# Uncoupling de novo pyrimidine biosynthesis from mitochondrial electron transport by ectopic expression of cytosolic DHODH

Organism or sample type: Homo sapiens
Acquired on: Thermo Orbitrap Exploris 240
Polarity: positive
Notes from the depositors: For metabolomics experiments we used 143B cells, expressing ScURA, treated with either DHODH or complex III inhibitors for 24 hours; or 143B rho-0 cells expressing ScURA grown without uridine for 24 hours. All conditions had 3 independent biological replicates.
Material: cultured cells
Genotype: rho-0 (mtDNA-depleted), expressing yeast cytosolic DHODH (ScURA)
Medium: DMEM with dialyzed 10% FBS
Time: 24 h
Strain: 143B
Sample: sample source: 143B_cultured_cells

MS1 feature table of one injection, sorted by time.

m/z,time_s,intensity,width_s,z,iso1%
180.872,896,1.2e5,10,-,-
232.040,896,1.1e5,21,-,-
606.753,896,1.1e5,12,-,-
644.709,896,1.0e5,10,-,-
316.786,896,9.2e4,10,-,-
728.692,896,7.6e4,12,-,-
252.883,897,4.2e5,14,-,-
314.788,897,2.5e5,9,-,-
277.095,897,2.0e5,20,1,16
312.821,897,1.9e5,16,-,-
420.752,897,1.8e5,12,-,-
290.839,897,1.7e5,13,-,-
542.690,897,8.3e4,11,-,-
520.708,897,6.1e4,10,-,-
422.750,897,6.0e4,11,-,-
276.863,898,6.1e4,18,-,-
214.927,901,2.7e5,19,-,-
334.803,901,1.1e5,20,-,-
374.795,904,7.7e4,14,-,-
318.829,908,1.7e5,16,-,-
424.793,908,7.1e4,21,-,-
402.811,908,6.1e4,16,-,-
412.823,909,2.1e5,12,-,-
478.795,909,1.3e5,14,-,-
358.822,909,1.2e5,18,-,-
486.794,910,6.1e4,12,-,-
456.813,911,8.0e4,16,-,-
290.884,912,7.7e5,24,-,-
518.787,912,6.2e4,13,-,-
224.913,913,8.8e4,26,-,-
356.856,914,4.0e5,22,-,-
396.849,914,2.8e5,21,-,-
334.874,914,1.8e5,24,-,-
462.821,914,1.7e5,19,-,-
418.857,914,1.2e5,16,-,-
568.785,914,7.9e4,14,-,-
502.839,914,7.1e4,19,-,-
448.812,914,6.9e4,27,-,-
524.821,914,6.2e4,27,-,-
292.883,914,6.1e4,22,-,-
542.858,914,6.1e4,17,-,-
584.759,914,6.1e4,13,-,-
546.804,914,6.0e4,16,-,-
168.946,915,5.6e5,26,-,-
440.839,915,1.1e5,21,-,-
208.939,915,9.7e4,19,-,-
502.813,915,8.7e4,17,-,-
486.839,915,6.6e4,17,-,-
408.819,916,1.2e5,29,-,-
340.882,919,3.7e5,19,-,-
326.874,919,3.0e5,25,-,-
342.848,919,2.2e5,35,-,-
380.875,919,1.9e5,17,-,-
348.882,919,1.8e5,25,-,-
392.846,920,1.6e5,22,-,-
424.865,920,1.1e5,16,-,-
470.820,920,9.6e4,31,-,-
630.810,920,6.7e4,25,-,-
476.828,920,6.0e4,18,-,-
532.820,921,7.7e4,31,-,-
252.928,921,6.3e4,25,-,-
274.910,922,8.6e5,21,-,-
318.900,922,1.7e5,22,-,-
446.847,922,1.5e5,17,-,-
402.883,922,1.0e5,20,-,-
492.802,922,7.1e4,26,-,-
448.838,922,8.1e4,31,-,-
578.847,922,6.9e4,19,-,-
486.865,922,6.4e4,19,-,-
286.881,923,5.5e5,26,-,-
454.846,923,1.2e5,21,-,-
538.828,923,1.1e5,17,-,-
432.864,923,8.7e4,25,-,-
568.810,923,8.4e4,24,-,-
554.802,923,7.6e4,25,-,-
494.864,923,7.2e4,25,-,-
264.899,924,9.7e5,33,-,-
370.864,924,1.8e5,20,-,-
546.828,924,1.2e5,31,-,-
516.846,924,9.9e4,20,-,-
304.892,924,7.8e4,29,-,-
343.145,925,1.5e5,32,-,-
606.766,925,6.3e4,29,-,-
652.793,925,6.2e4,21,-,-
386.837,927,1.3e5,35,-,-
194.085,928,7.6e5,38,-,-
484.827,928,1.6e5,29,-,-
217.107,928,8.7e4,47,-,-
682.774,928,8.2e4,28,-,-
364.856,930,9.7e4,42,-,-
194.085,932,8.2e5,6,-,-
584.784,932,7.8e4,27,-,-
302.855,933,3.2e5,41,-,-
562.802,934,9.3e4,34,-,-
462.845,936,3.3e5,37,-,-
500.801,936,1.4e5,33,-,-
426.856,936,6.8e4,41,-,-
280.873,937,6.1e5,47,-,-
494.793,937,1.1e5,22,-,-
660.792,938,1.1e5,31,-,-
